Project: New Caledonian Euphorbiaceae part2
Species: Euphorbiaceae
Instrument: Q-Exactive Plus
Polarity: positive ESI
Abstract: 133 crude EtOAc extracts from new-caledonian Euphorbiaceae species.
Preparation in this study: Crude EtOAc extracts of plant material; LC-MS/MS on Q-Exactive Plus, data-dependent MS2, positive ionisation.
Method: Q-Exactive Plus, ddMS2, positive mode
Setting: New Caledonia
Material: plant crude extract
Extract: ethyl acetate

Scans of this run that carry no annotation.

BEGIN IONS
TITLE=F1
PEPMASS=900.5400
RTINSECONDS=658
69.0705 48
499.2128 225
517.2236 334
527.2083 48
529.2236 222
535.2358 62
545.2185 999
555.2024 83
561.2129 125
562.2178 53
563.2293 60
573.2131 267
605.2394 117
END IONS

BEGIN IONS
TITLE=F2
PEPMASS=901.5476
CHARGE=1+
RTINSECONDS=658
499.2133 249
500.2143 44
501.2370 46
517.2241 246
518.2275 63
527.2087 54
529.2245 214
535.2365 48
545.2192 999
546.2220 188
555.2042 82
573.2141 253
574.2178 55
605.2397 117
END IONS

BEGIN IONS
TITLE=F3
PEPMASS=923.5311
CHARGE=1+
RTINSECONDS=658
523.2139 42
551.2063 999
552.2094 510
553.2121 54
569.2145 55
585.2108 48
586.2200 51
595.1956 194
596.2004 112
601.2423 49
645.2305 67
646.2371 45
END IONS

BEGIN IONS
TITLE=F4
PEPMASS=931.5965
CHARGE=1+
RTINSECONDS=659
519.2390 101
520.2449 55
533.2556 104
565.2429 140
566.2490 93
592.2665 59
593.2759 999
594.2791 215
652.2888 208
653.2960 435
654.2996 81
END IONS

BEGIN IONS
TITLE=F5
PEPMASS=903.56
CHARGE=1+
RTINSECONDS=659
460.2253 120
499.2119 165
500.2166 268
517.2228 153
518.2263 227
519.2353 160
529.2209 141
530.2270 225
531.2350 165
545.2181 548
546.2213 999
547.2193 302
573.2126 124
574.2160 265
END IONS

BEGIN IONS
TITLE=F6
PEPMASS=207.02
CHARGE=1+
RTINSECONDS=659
115.9643 999
133.9747 203
137.0821 155
END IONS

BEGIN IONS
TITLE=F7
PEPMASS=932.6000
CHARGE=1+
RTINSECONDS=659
519.2400 85
520.2439 77
533.2561 125
534.2595 67
565.2436 149
566.2491 141
567.2552 42
592.2671 48
593.2764 999
594.2796 581
595.2831 67
652.2897 175
653.2960 468
654.3003 253
END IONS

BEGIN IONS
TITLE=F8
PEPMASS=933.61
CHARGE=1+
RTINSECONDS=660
520.2427 97
521.2486 57
533.2559 78
534.2590 119
565.2426 71
566.2470 157
567.2529 91
593.2758 555
594.2791 999
595.2822 329
652.2880 71
653.2944 347
654.2991 458
655.3027 149
END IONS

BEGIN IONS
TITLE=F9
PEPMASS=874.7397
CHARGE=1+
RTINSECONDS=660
137.0597 92
163.0755 43
164.0832 333
165.0910 999
166.0944 46
176.0831 75
177.0909 105
189.0910 209
203.1066 287
204.1141 107
205.1221 182
217.1226 156
428.3647 473
429.3702 82
END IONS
